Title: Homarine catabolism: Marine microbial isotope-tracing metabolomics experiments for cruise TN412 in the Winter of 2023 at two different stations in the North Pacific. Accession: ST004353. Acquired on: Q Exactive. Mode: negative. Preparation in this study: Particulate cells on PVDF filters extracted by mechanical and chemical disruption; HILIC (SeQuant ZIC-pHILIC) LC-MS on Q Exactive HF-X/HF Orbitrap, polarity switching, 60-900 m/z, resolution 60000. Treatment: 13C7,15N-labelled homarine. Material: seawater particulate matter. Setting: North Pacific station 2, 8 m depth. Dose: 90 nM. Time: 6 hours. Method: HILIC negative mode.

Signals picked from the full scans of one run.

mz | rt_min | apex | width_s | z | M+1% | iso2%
174.078 | 14.40 | 9.3e4 | 21 | - | - | -
191.093 | 14.40 | 9.3e4 | 16 | - | - | -
200.094 | 14.40 | 9.2e4 | 17 | - | - | -
98.035 | 14.40 | 8.9e4 | 15 | - | - | -
117.045 | 14.40 | 8.9e4 | 17 | - | - | -
135.067 | 14.40 | 8.8e4 | 19 | - | - | -
188.057 | 14.40 | 8.6e4 | 15 | - | - | -
143.035 | 14.40 | 8.6e4 | 5 | - | - | -
204.089 | 14.40 | 8.4e4 | 24 | - | - | -
84.027 | 14.40 | 8.3e4 | 18 | - | - | -
203.093 | 14.40 | 8.0e4 | 28 | - | - | -
94.040 | 14.40 | 7.9e4 | 30 | - | - | -
112.039 | 14.40 | 7.8e4 | 25 | - | - | -
191.057 | 14.40 | 7.5e4 | 16 | - | - | -
162.078 | 14.40 | 7.3e4 | 19 | - | - | -
196.062 | 14.40 | 6.5e4 | 16 | - | - | -
110.024 | 14.40 | 6.5e4 | 26 | - | - | -
207.088 | 14.40 | 6.3e4 | 14 | - | - | -
176.046 | 14.40 | 6.2e4 | 26 | - | - | -
177.041 | 14.40 | 5.7e4 | 37 | - | - | -
97.003 | 14.40 | 5.6e4 | 56 | - | - | -
218.105 | 14.40 | 5.3e4 | 14 | - | - | -
229.084 | 14.40 | 5.2e4 | 25 | - | - | -
239.105 | 14.40 | 5.2e4 | 23 | - | - | -
108.044 | 14.40 | 5.0e4 | 32 | - | - | -
241.012 | 14.40 | 4.7e4 | 8 | - | - | -
80.024 | 14.40 | 4.6e4 | 12 | - | - | -
158.054 | 14.40 | 4.6e4 | 9 | - | - | -
224.094 | 14.40 | 4.5e4 | 13 | - | - | -
219.088 | 14.40 | 4.0e4 | 6 | - | - | -
153.030 | 14.40 | 3.8e4 | 11 | - | - | -
138.030 | 14.41 | 9.7e4 | 8 | - | - | -
137.046 | 14.41 | 6.6e4 | 32 | - | - | -
84.044 | 14.41 | 5.0e4 | 41 | - | - | -
133.051 | 14.43 | 4.0e5 | 58 | - | - | -
100.039 | 14.43 | 9.9e4 | 28 | - | - | -
149.962 | 14.43 | 5.1e4 | 85 | - | - | -
93.019 | 14.43 | 3.8e4 | 8 | - | - | -
135.019 | 14.44 | 5.7e4 | 28 | - | - | -
149.035 | 14.44 | 5.4e4 | 18 | - | - | -
122.071 | 14.44 | 5.1e4 | 48 | - | - | -
64.018 | 14.44 | 4.1e4 | 7 | - | - | -
61.010 | 14.44 | 4.1e4 | 21 | - | - | -
90.009 | 14.46 | 4.3e5 | 33 | - | - | -
159.067 | 14.46 | 3.4e5 | 32 | - | - | -
173.083 | 14.46 | 1.7e5 | 34 | - | - | -
184.062 | 14.46 | 1.0e5 | 34 | - | - | -
201.078 | 14.46 | 9.9e4 | 32 | - | - | -
117.020 | 14.46 | 7.9e4 | 4 | - | - | -
72.008 | 14.46 | 6.5e4 | 33 | - | - | -
154.061 | 14.46 | 6.1e4 | 19 | - | - | -
93.045 | 14.46 | 5.5e4 | 26 | - | - | -
205.073 | 14.46 | 5.5e4 | 15 | - | - | -
158.035 | 14.46 | 5.5e4 | 34 | - | - | -
126.030 | 14.46 | 5.2e4 | 23 | - | - | -
211.074 | 14.46 | 5.1e4 | 28 | - | - | -
96.044 | 14.46 | 5.0e4 | 40 | - | - | -
85.003 | 14.46 | 4.8e4 | 22 | - | - | -
93.028 | 14.46 | 4.6e4 | 18 | - | - | -
149.046 | 14.47 | 2.0e5 | 34 | - | - | -
135.030 | 14.47 | 9.3e4 | 41 | - | - | -
73.016 | 14.47 | 8.8e4 | 25 | - | - | -
146.054 | 14.47 | 6.4e4 | 35 | - | - | -
199.073 | 14.47 | 5.3e4 | 24 | - | - | -
182.047 | 14.47 | 4.9e4 | 11 | - | - | -
242.105 | 14.47 | 4.4e4 | 18 | - | - | -
188.094 | 14.47 | 4.2e4 | 51 | - | - | -
165.041 | 14.47 | 4.1e4 | 19 | - | - | -
144.019 | 14.47 | 4.1e4 | 19 | - | - | -
226.054 | 14.49 | 9.0e4 | 124 | - | - | -
76.987 | 14.50 | 2.8e5 | 16 | - | - | -
113.035 | 14.50 | 1.1e5 | 32 | - | - | -
228.089 | 14.50 | 1.0e5 | 7 | - | - | -
199.062 | 14.50 | 5.7e4 | 27 | - | - | -
226.073 | 14.50 | 4.2e4 | 9 | - | - | -
89.013 | 14.52 | 2.0e5 | 27 | - | - | -
150.030 | 14.52 | 1.1e5 | 33 | - | - | -
139.050 | 14.52 | 9.7e4 | 44 | - | - | -
117.020 | 14.52 | 9.1e4 | 7 | - | - | -
151.062 | 14.52 | 7.9e4 | 22 | - | - | -
95.060 | 14.52 | 7.8e4 | 35 | - | - | -
193.073 | 14.52 | 7.7e4 | 21 | - | - | -
210.059 | 14.52 | 7.2e4 | 53 | - | - | -
87.019 | 14.52 | 5.0e4 | 45 | - | - | -
72.992 | 14.52 | 4.7e4 | 42 | - | - | -
66.017 | 14.52 | 4.5e4 | 10 | - | - | -
71.013 | 14.52 | 4.5e4 | 49 | - | - | -
101.035 | 14.52 | 4.3e4 | 50 | - | - | -
122.054 | 14.52 | 4.1e4 | 10 | - | - | -
135.038 | 14.52 | 4.0e4 | 18 | - | - | -
96.911 | 14.54 | 5.3e4 | 23 | - | - | -
135.982 | 14.54 | 4.1e4 | 53 | - | - | -
92.049 | 14.55 | 1.0e5 | 125 | - | - | -
61.036 | 14.57 | 6.7e4 | 9 | - | - | -
174.974 | 14.57 | 3.9e4 | 7 | - | - | -
76.990 | 14.58 | 4.4e5 | 42 | - | - | -
263.912 | 14.58 | 5.6e4 | 35 | - | - | -
94.992 | 14.58 | 4.4e4 | 8 | - | - | -
61.027 | 14.60 | 6.9e4 | 24 | - | - | -
198.956 | 14.60 | 4.8e4 | 25 | - | - | -
272.925 | 14.60 | 4.1e4 | 31 | - | - | -
116.928 | 14.63 | 1.6e5 | 33 | - | - | -
213.089 | 14.63 | 5.0e4 | 8 | - | - | -
222.930 | 14.63 | 4.9e4 | 93 | - | - | -
91.021 | 14.64 | 2.0e5 | 162 | - | - | -
264.413 | 14.64 | 4.6e4 | 15 | - | - | -
98.966 | 14.64 | 4.3e4 | 23 | - | - | -
157.011 | 14.64 | 4.0e4 | 10 | - | - | -
150.959 | 14.66 | 5.9e4 | 34 | - | - | -
149.962 | 14.66 | 4.6e4 | 24 | - | - | -
155.036 | 14.69 | 4.9e4 | 20 | - | - | -
264.911 | 14.69 | 4.7e4 | 19 | - | - | -
255.923 | 14.69 | 3.9e4 | 11 | - | - | -
156.000 | 14.71 | 6.5e4 | 15 | - | - | -
141.030 | 14.72 | 4.1e4 | 18 | - | - | -
71.013 | 14.75 | 4.5e4 | 6 | - | - | -
206.952 | 14.77 | 1.9e5 | 128 | - | - | -
96.008 | 14.77 | 1.2e5 | 18 | - | - | -
243.100 | 14.77 | 5.3e4 | 34 | - | - | -
61.008 | 14.77 | 5.1e4 | 6 | - | - | -
200.057 | 14.77 | 4.7e4 | 20 | - | - | -
199.062 | 14.77 | 4.4e4 | 18 | - | - | -
241.084 | 14.77 | 4.2e4 | 18 | - | - | -
226.073 | 14.80 | 3.9e4 | 7 | - | - | -
114.019 | 14.81 | 1.4e5 | 19 | - | - | -
117.020 | 14.81 | 9.6e4 | 6 | - | - | -
132.019 | 14.81 | 7.6e4 | 21 | - | - | -
117.045 | 14.81 | 7.5e4 | 22 | - | - | -
199.073 | 14.81 | 5.5e4 | 17 | - | - | -
172.051 | 14.81 | 5.4e4 | 20 | - | - | -
61.037 | 14.81 | 5.4e4 | 6 | - | - | -
125.071 | 14.81 | 5.0e4 | 19 | - | - | -
192.078 | 14.81 | 4.9e4 | 8 | - | - | -
162.030 | 14.81 | 4.6e4 | 47 | - | - | -
119.043 | 14.81 | 4.4e4 | 9 | - | - | -
158.055 | 14.81 | 4.2e4 | 17 | - | - | -
237.089 | 14.81 | 4.1e4 | 19 | - | - | -
121.059 | 14.81 | 4.0e4 | 16 | - | - | -
215.094 | 14.81 | 3.9e4 | 16 | - | - | -
108.032 | 14.81 | 3.9e4 | 11 | - | - | -
153.030 | 14.81 | 3.8e4 | 14 | - | - | -
176.082 | 14.83 | 5.4e4 | 15 | - | - | -
170.047 | 14.84 | 4.4e4 | 14 | - | - | -
180.077 | 14.84 | 3.9e4 | 16 | - | - | -
72.992 | 14.86 | 4.3e4 | 18 | - | - | -
61.017 | 14.88 | 3.0e5 | 10 | - | - | -
135.944 | 14.91 | 1.7e5 | 137 | - | - | -
165.041 | 14.91 | 4.0e4 | 7 | - | - | -
75.993 | 14.92 | 3.9e5 | 222 | - | - | -
214.081 | 14.94 | 1.1e5 | 44 | - | - | -
146.024 | 14.94 | 4.4e4 | 8 | - | - | -
103.998 | 14.98 | 3.9e5 | 22 | - | - | -
93.033 | 14.98 | 2.9e5 | 95 | - | - | -
118.941 | 15.00 | 4.0e5 | 5 | - | - | -
249.977 | 15.00 | 3.0e5 | 7 | - | - | -
86.024 | 15.01 | 3.9e5 | 3 | - | - | -
74.024 | 15.01 | 2.2e5 | 23 | - | - | -
61.115 | 15.03 | 3.0e5 | 9 | - | - | -
162.067 | 15.04 | 2.4e5 | 10 | - | - | -
123.744 | 15.06 | 2.8e5 | 5 | - | - | -
115.075 | 15.10 | 3.6e5 | 19 | - | - | -
174.937 | 15.12 | 3.6e5 | 24 | - | - | -
96.984 | 15.13 | 3.4e5 | 7 | - | - | -
73.028 | 15.13 | 2.7e5 | 41 | - | - | -
123.742 | 15.16 | 2.8e5 | 9 | - | - | -
123.698 | 15.16 | 2.5e5 | 6 | - | - | -
103.998 | 15.21 | 3.2e5 | 14 | - | - | -
135.944 | 15.21 | 2.2e5 | 11 | - | - | -
75.008 | 15.23 | 2.5e5 | 24 | - | - | -
87.044 | 15.26 | 3.8e5 | 39 | - | - | -
61.017 | 15.26 | 3.7e5 | 9 | - | - | -
97.040 | 15.26 | 3.1e5 | 15 | - | - | -
91.021 | 15.26 | 2.5e5 | 184 | - | - | -
255.233 | 15.26 | 1.8e5 | 19 | - | - | -
74.024 | 15.29 | 3.8e5 | 17 | - | - | -
61.998 | 15.29 | 2.3e5 | 19 | - | - | -
101.060 | 15.29 | 2.2e5 | 17 | - | - | -
81.952 | 15.31 | 1.9e5 | 6 | - | - | -
160.051 | 15.34 | 2.1e5 | 16 | - | - | -
138.937 | 15.35 | 4.3e5 | 23 | - | - | -
177.078 | 15.35 | 2.9e5 | 10 | - | - | -
76.003 | 15.35 | 2.6e5 | 12 | - | - | -
67.029 | 15.35 | 2.5e5 | 10 | - | - | -
134.071 | 15.35 | 1.9e5 | 8 | - | - | -
140.046 | 15.35 | 1.8e5 | 9 | - | - | -
147.030 | 15.35 | 1.3e5 | 8 | - | - | -
61.027 | 15.37 | 1.3e5 | 8 | - | - | -
157.123 | 15.39 | 1.2e5 | 13 | - | - | -
93.033 | 15.40 | 2.8e5 | 117 | - | - | -
108.056 | 15.40 | 2.0e5 | 9 | - | - | -
249.977 | 15.40 | 1.8e5 | 26 | - | - | -
161.082 | 15.40 | 1.2e5 | 12 | - | - | -
164.082 | 15.40 | 1.1e5 | 8 | - | - | -
187.062 | 15.42 | 1.9e5 | 8 | - | - | -
84.008 | 15.42 | 1.3e5 | 6 | - | - | -
117.020 | 15.42 | 8.9e4 | 11 | - | - | -
210.059 | 15.43 | 8.4e4 | 13 | - | - | -
119.035 | 15.43 | 5.7e4 | 7 | - | - | -
121.028 | 15.46 | 1.4e5 | 10 | - | - | -
434.801 | 15.46 | 1.1e5 | 6 | - | - | -
165.077 | 15.46 | 1.0e5 | 8 | - | - | -
325.849 | 15.46 | 7.6e4 | 5 | - | - | -
204.089 | 15.46 | 7.4e4 | 6 | - | - | -
76.987 | 15.48 | 4.1e5 | 7 | - | - | -
338.831 | 15.48 | 7.2e4 | 5 | - | - | -
158.072 | 15.48 | 7.1e4 | 6 | - | - | -
326.848 | 15.48 | 6.9e4 | 6 | - | - | -
287.850 | 15.50 | 4.0e4 | 5 | - | - | -
118.004 | 15.51 | 4.2e4 | 10 | - | - | -
128.967 | 15.53 | 1.3e5 | 11 | - | - | -
256.877 | 15.53 | 8.5e4 | 16 | - | - | -
129.030 | 15.53 | 4.7e4 | 7 | - | - | -
205.160 | 15.55 | 5.8e4 | 21 | - | - | -
61.004 | 15.59 | 5.3e4 | 12 | - | - | -
76.969 | 15.62 | 1.3e5 | 118 | - | - | -
117.020 | 15.64 | 1.3e5 | 5 | - | - | -
141.001 | 15.64 | 8.1e4 | 45 | - | - | -
146.054 | 15.64 | 7.9e4 | 6 | - | - | -
149.035 | 15.64 | 4.5e4 | 8 | - | - | -
144.019 | 15.64 | 4.2e4 | 11 | - | - | -
131.043 | 15.64 | 4.2e4 | 14 | - | - | -
141.030 | 15.64 | 4.1e4 | 5 | - | - | -
154.061 | 15.64 | 4.0e4 | 9 | - | - | -
238.879 | 15.65 | 5.6e4 | 15 | - | - | -
253.922 | 15.65 | 4.3e4 | 9 | - | - | -
176.057 | 15.65 | 4.2e4 | 9 | - | - | -
210.908 | 15.70 | 8.6e4 | 28 | - | - | -
194.930 | 15.72 | 1.6e5 | 30 | - | - | -
76.990 | 15.75 | 3.8e5 | 27 | - | - | -
196.928 | 15.75 | 5.7e4 | 43 | - | - | -
95.060 | 15.81 | 6.3e4 | 16 | - | - | -
168.077 | 15.81 | 4.2e4 | 7 | - | - | -
252.921 | 15.83 | 9.4e4 | 29 | - | - | -
87.019 | 15.83 | 5.2e4 | 51 | - | - | -
254.919 | 15.83 | 3.8e4 | 23 | - | - | -
135.944 | 15.84 | 1.8e5 | 69 | - | - | -
117.020 | 15.84 | 1.1e5 | 10 | - | - | -
131.061 | 15.84 | 4.5e4 | 16 | - | - | -
131.043 | 15.84 | 4.2e4 | 12 | - | - | -
237.089 | 15.84 | 4.1e4 | 13 | - | - | -
242.105 | 15.84 | 4.0e4 | 9 | - | - | -
134.054 | 15.84 | 3.8e4 | 14 | - | - | -
61.017 | 15.88 | 4.1e5 | 8 | - | - | -
175.024 | 15.89 | 1.0e5 | 10 | - | - | -
146.046 | 15.93 | 4.5e4 | 19 | - | - | -
224.094 | 15.93 | 4.2e4 | 11 | - | - | -
108.044 | 15.93 | 4.1e4 | 12 | - | - | -
214.081 | 15.94 | 9.1e4 | 19 | - | - | -
174.078 | 15.94 | 8.2e4 | 17 | - | - | -
207.088 | 15.94 | 4.0e4 | 17 | - | - | -
217.073 | 15.94 | 3.9e4 | 24 | - | - | -
129.030 | 15.96 | 4.7e4 | 66 | - | - | -
61.027 | 15.99 | 6.1e4 | 15 | - | - | -
213.089 | 16.00 | 5.7e4 | 8 | - | - | -
182.056 | 16.00 | 5.2e4 | 11 | - | - | -
223.073 | 16.00 | 4.1e4 | 9 | - | - | -
220.084 | 16.00 | 3.9e4 | 21 | - | - | -
61.037 | 16.00 | 3.9e4 | 7 | - | - | -
123.067 | 16.08 | 4.7e4 | 21 | - | - | -
190.062 | 16.08 | 4.0e4 | 18 | - | - | -
110.043 | 16.10 | 1.3e5 | 20 | - | - | -
115.014 | 16.10 | 5.9e4 | 25 | - | - | -
85.040 | 16.10 | 5.0e4 | 39 | - | - | -
116.034 | 16.10 | 4.8e4 | 46 | - | - | -
198.078 | 16.11 | 1.6e5 | 74 | - | - | -
230.105 | 16.11 | 6.3e4 | 46 | - | - | -
61.001 | 16.16 | 4.1e5 | 18 | - | - | -
159.030 | 16.16 | 8.3e4 | 15 | - | - | -
200.057 | 16.16 | 7.0e4 | 14 | - | - | -
242.105 | 16.16 | 5.8e4 | 14 | - | - | -
243.100 | 16.16 | 5.2e4 | 28 | - | - | -
108.044 | 16.16 | 5.1e4 | 31 | - | - | -
237.089 | 16.16 | 5.0e4 | 36 | - | - | -
237.124 | 16.16 | 4.5e4 | 9 | - | - | -
119.043 | 16.16 | 4.1e4 | 26 | - | - | -
197.083 | 16.16 | 4.0e4 | 12 | - | - | -
218.105 | 16.16 | 3.9e4 | 16 | - | - | -
61.036 | 16.19 | 7.9e4 | 30 | - | - | -
222.930 | 16.19 | 3.8e4 | 8 | - | - | -
162.067 | 16.22 | 3.3e5 | 73 | - | - | -
149.046 | 16.22 | 2.9e5 | 19 | - | - | -
116.024 | 16.22 | 2.5e5 | 73 | - | - | -
161.046 | 16.22 | 2.3e5 | 60 | - | - | -
202.073 | 16.22 | 1.7e5 | 20 | - | - | -
146.035 | 16.22 | 1.7e5 | 19 | - | - | -
173.046 | 16.22 | 1.7e5 | 51 | - | - | -
166.061 | 16.22 | 1.5e5 | 11 | - | - | -
138.030 | 16.22 | 1.5e5 | 14 | - | - | -
174.067 | 16.22 | 1.3e5 | 35 | - | - | -
188.057 | 16.22 | 1.2e5 | 7 | - | - | -
151.062 | 16.22 | 1.2e5 | 10 | - | - | -
201.078 | 16.22 | 1.2e5 | 22 | - | - | -
135.067 | 16.22 | 1.2e5 | 36 | - | - | -
165.078 | 16.22 | 1.2e5 | 37 | - | - | -
160.062 | 16.22 | 1.1e5 | 20 | - | - | -
104.024 | 16.22 | 1.1e5 | 15 | - | - | -
228.089 | 16.22 | 1.1e5 | 14 | - | - | -
117.020 | 16.22 | 1.1e5 | 6 | - | - | -
185.083 | 16.22 | 1.1e5 | 19 | - | - | -
210.078 | 16.22 | 1.0e5 | 20 | - | - | -
179.057 | 16.22 | 9.0e4 | 16 | - | - | -
196.062 | 16.22 | 8.9e4 | 7 | - | - | -
154.061 | 16.22 | 8.8e4 | 7 | - | - | -
155.036 | 16.22 | 7.7e4 | 14 | - | - | -
241.084 | 16.22 | 7.2e4 | 26 | - | - | -
71.013 | 16.22 | 6.5e4 | 103 | - | - | -
93.045 | 16.22 | 6.4e4 | 130 | - | - | -
147.056 | 16.22 | 6.4e4 | 19 | - | - | -
135.019 | 16.22 | 6.1e4 | 35 | - | - | -
188.094 | 16.22 | 6.0e4 | 11 | - | - | -
149.035 | 16.22 | 5.7e4 | 27 | - | - | -
165.041 | 16.22 | 5.4e4 | 28 | - | - | -
226.073 | 16.22 | 5.4e4 | 39 | - | - | -
167.057 | 16.22 | 5.2e4 | 27 | - | - | -
211.074 | 16.22 | 5.1e4 | 31 | - | - | -
170.047 | 16.22 | 5.1e4 | 39 | - | - | -
232.084 | 16.22 | 5.0e4 | 12 | - | - | -
149.082 | 16.22 | 4.8e4 | 22 | - | - | -
203.057 | 16.22 | 4.8e4 | 30 | - | - | -
176.065 | 16.22 | 4.6e4 | 9 | - | - | -
153.066 | 16.22 | 4.4e4 | 15 | - | - | -
94.913 | 16.22 | 4.4e4 | 6 | - | - | -
155.045 | 16.22 | 3.8e4 | 17 | - | - | -
61.017 | 16.24 | 4.0e5 | 9 | - | - | -
184.062 | 16.24 | 1.1e5 | 41 | - | - | -
117.045 | 16.24 | 8.1e4 | 30 | - | - | -
110.024 | 16.24 | 7.6e4 | 19 | - | - | -
176.057 | 16.24 | 6.2e4 | 13 | - | - | -
78.918 | 16.24 | 5.2e4 | 93 | - | - | -
177.041 | 16.24 | 5.1e4 | 20 | - | - | -
172.070 | 16.24 | 4.9e4 | 19 | - | - | -
178.073 | 16.24 | 3.9e4 | 14 | - | - | -
204.089 | 16.27 | 8.6e4 | 7 | - | - | -
61.027 | 16.27 | 6.3e4 | 23 | - | - | -
135.038 | 16.27 | 5.6e4 | 7 | - | - | -
227.105 | 16.27 | 5.6e4 | 20 | - | - | -
160.892 | 16.27 | 4.3e4 | 10 | - | - | -
134.054 | 16.27 | 4.2e4 | 5 | - | - | -
157.011 | 16.27 | 4.1e4 | 12 | - | - | -
255.100 | 16.27 | 4.0e4 | 29 | - | - | -
386.034 | 16.27 | 4.0e4 | 9 | - | - | -
121.059 | 16.29 | 5.9e4 | 28 | - | - | -
210.908 | 16.29 | 5.4e4 | 7 | - | - | -
128.034 | 16.29 | 4.6e4 | 65 | - | - | -
125.071 | 16.29 | 4.6e4 | 69 | - | - | -
121.029 | 16.30 | 1.1e5 | 68 | - | - | -
238.870 | 16.30 | 7.6e4 | 16 | - | - | -
162.893 | 16.30 | 5.2e4 | 11 | - | - | -
242.873 | 16.30 | 4.6e4 | 6 | - | - | -
109.941 | 16.30 | 4.0e4 | 53 | - | - | -
234.872 | 16.32 | 6.5e4 | 12 | - | - | -
116.927 | 16.35 | 3.7e5 | 17 | - | - | -
240.871 | 16.35 | 1.1e5 | 11 | - | - | -
117.020 | 16.35 | 8.7e4 | 8 | - | - | -
237.871 | 16.35 | 7.6e4 | 12 | - | - | -
236.870 | 16.35 | 5.2e4 | 14 | - | - | -
158.055 | 16.35 | 4.4e4 | 22 | - | - | -
116.034 | 16.35 | 4.0e4 | 18 | - | - | -
61.017 | 16.39 | 4.2e5 | 7 | - | - | -
61.004 | 16.39 | 5.3e4 | 10 | - | - | -
239.871 | 16.39 | 4.2e4 | 11 | - | - | -
193.973 | 16.44 | 4.6e4 | 27 | - | - | -
112.998 | 16.44 | 3.9e4 | 20 | - | - | -
61.017 | 16.47 | 3.2e5 | 7 | - | - | -
150.030 | 16.47 | 1.1e5 | 63 | - | - | -
117.020 | 16.49 | 9.7e4 | 10 | - | - | -
180.077 | 16.50 | 5.7e4 | 64 | - | - | -
188.094 | 16.50 | 5.0e4 | 41 | - | - | -
226.073 | 16.50 | 5.0e4 | 46 | - | - | -
263.912 | 16.50 | 4.6e4 | 19 | - | - | -
135.982 | 16.55 | 4.0e4 | 22 | - | - | -
115.029 | 16.56 | 8.5e4 | 36 | - | - | -
92.026 | 16.56 | 4.5e4 | 10 | - | - | -
96.019 | 16.56 | 4.3e4 | 31 | - | - | -
218.068 | 16.56 | 4.2e4 | 46 | - | - | -
122.054 | 16.56 | 4.2e4 | 10 | - | - | -
76.987 | 16.58 | 3.4e5 | 6 | - | - | -
166.054 | 16.58 | 1.4e5 | 255 | - | - | -
73.016 | 16.58 | 1.0e5 | 81 | - | - | -
199.073 | 16.58 | 5.5e4 | 62 | - | - | -
134.054 | 16.58 | 4.1e4 | 14 | - | - | -
137.071 | 16.58 | 4.1e4 | 14 | - | - | -
203.057 | 16.58 | 4.0e4 | 8 | - | - | -
164.065 | 16.60 | 4.6e4 | 43 | - | - | -
220.084 | 16.61 | 4.3e4 | 6 | - | - | -
157.012 | 16.63 | 4.6e4 | 8 | - | - | -
61.027 | 16.64 | 6.7e4 | 7 | - | - | -
94.040 | 16.67 | 7.3e4 | 37 | - | - | -
61.036 | 16.67 | 7.2e4 | 20 | - | - | -
214.081 | 16.69 | 1.2e5 | 55 | - | - | -
162.078 | 16.69 | 8.0e4 | 26 | - | - | -
201.089 | 16.69 | 5.5e4 | 4 | - | - | -
149.054 | 16.69 | 5.2e4 | 23 | - | - | -
96.019 | 16.69 | 4.5e4 | 19 | - | - | -
156.942 | 16.69 | 4.0e4 | 74 | - | - | -
117.020 | 16.70 | 9.4e4 | 7 | - | - | -
97.003 | 16.70 | 8.2e4 | 50 | - | - | -
93.028 | 16.70 | 4.8e4 | 19 | - | - | -
92.013 | 16.70 | 4.8e4 | 16 | - | - | -
158.072 | 16.72 | 7.6e4 | 42 | - | - | -
